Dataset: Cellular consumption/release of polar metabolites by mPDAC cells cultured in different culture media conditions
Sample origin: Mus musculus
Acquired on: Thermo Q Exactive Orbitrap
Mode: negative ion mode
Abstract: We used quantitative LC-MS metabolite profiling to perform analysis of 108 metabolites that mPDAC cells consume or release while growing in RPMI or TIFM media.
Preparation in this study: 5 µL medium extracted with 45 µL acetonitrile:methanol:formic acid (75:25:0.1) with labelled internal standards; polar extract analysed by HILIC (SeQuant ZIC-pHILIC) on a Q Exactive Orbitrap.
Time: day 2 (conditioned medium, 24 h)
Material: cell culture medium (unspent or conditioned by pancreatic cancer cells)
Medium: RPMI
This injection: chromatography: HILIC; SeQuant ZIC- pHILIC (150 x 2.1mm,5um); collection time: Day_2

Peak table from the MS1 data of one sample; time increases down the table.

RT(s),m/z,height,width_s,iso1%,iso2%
192,553.730,2.2e4,9,-,-
192,662.396,2.0e4,15,-,-
193,75.015,4.0e4,5,-,-
193,137.968,1.9e4,28,-,-
194,188.988,6.1e4,16,-,-
194,159.498,3.3e4,15,-,-
194,98.950,2.3e4,17,-,-
194,865.162,2.1e4,19,-,-
196,128.998,3.1e4,17,-,-
196,90.010,1.9e4,29,-,-
197,423.935,2.2e4,23,-,-
198,164.985,4.3e4,24,-,-
199,75.018,3.2e4,21,-,-
201,197.960,3.4e4,205,-,-
202,77.014,1.1e5,31,-,-
202,155.007,2.4e4,12,-,-
204,336.330,3.7e4,30,-,-
204,104.004,2.9e4,11,-,-
204,292.202,2.2e4,54,-,-
205,149.996,4.0e4,134,-,-
207,132.924,2.3e5,83,-,-
207,108.997,2.1e5,21,-,-
207,91.023,3.9e4,16,-,-
207,130.932,3.3e4,10,-,-
207,638.011,2.5e4,7,-,-
207,136.045,2.1e4,7,-,-
207,350.359,2.0e4,46,-,-
207,165.042,2.0e4,18,-,-
208,163.114,1.4e5,33,-,-
208,143.109,1.1e5,23,-,-
208,154.089,1.0e5,13,-,-
208,115.077,9.7e4,8,-,-
208,260.131,2.2e4,28,-,-
208,163.989,2.2e4,33,-,-
209,99.010,8.6e4,6,-,-
209,159.502,3.6e4,23,-,-
209,157.088,3.1e4,11,-,-
209,285.128,2.6e4,7,-,-
209,75.018,2.5e4,20,-,-
209,241.074,2.0e4,17,-,-
209,177.094,1.9e4,66,-,-
210,135.046,1.7e5,5,-,-
210,164.048,1.3e5,5,-,-
210,307.122,1.2e5,6,-,-
210,131.072,5.7e4,6,-,-
210,192.068,5.5e4,6,-,-
210,143.072,4.1e4,8,-,-
210,393.044,3.8e4,7,-,-
210,178.967,3.6e4,13,-,-
210,175.099,3.2e4,7,-,-
210,217.110,3.1e4,6,-,-
210,206.035,3.1e4,8,-,-
210,149.970,2.9e4,5,-,-
210,372.159,2.7e4,8,-,-
210,185.083,2.5e4,10,-,-
210,241.121,2.4e4,5,-,-
210,206.084,2.3e4,7,-,-
210,187.063,2.2e4,6,-,-
211,545.028,1.4e5,8,29,13
211,158.084,9.0e4,7,-,-
211,101.062,6.7e4,8,-,-
211,159.068,6.0e4,6,-,-
211,157.052,5.4e4,7,-,-
211,171.068,5.3e4,8,-,-
211,199.027,3.4e4,7,-,-
211,133.088,3.1e4,7,-,-
211,309.104,3.1e4,6,-,-
211,165.051,3.0e4,7,-,-
211,123.057,2.7e4,6,-,-
211,172.099,2.6e4,6,-,-
211,137.968,2.3e4,7,-,-
211,129.078,2.1e4,5,-,-
211,240.145,2.0e4,150,-,-
211,201.079,1.9e4,19,-,-
213,133.993,1.2e5,7,-,-
213,162.904,5.8e4,8,-,-
213,190.056,4.6e4,7,-,-
213,164.901,3.9e4,8,-,-
213,194.078,3.2e4,6,-,-
213,180.071,3.1e4,19,-,-
213,142.959,2.6e4,6,-,-
213,215.116,2.4e4,6,-,-
215,638.004,3.0e4,11,-,-
215,423.959,3.0e4,10,-,-
215,275.937,2.5e4,34,-,-
215,150.067,2.4e4,10,-,-
215,149.029,2.2e4,5,-,-
216,194.057,2.2e5,8,-,-
216,188.037,9.1e4,10,-,-
216,116.935,5.0e4,14,-,-
216,94.984,3.5e4,20,-,-
216,115.004,3.0e4,19,-,-
216,368.023,2.6e4,6,-,-
217,76.971,1.3e5,18,-,-
217,167.853,4.3e4,19,-,-
217,132.930,3.6e4,12,-,-
219,107.935,1.4e5,17,-,-
219,130.932,6.0e4,13,-,-
219,144.917,2.5e4,19,-,-
219,159.561,2.2e4,39,-,-
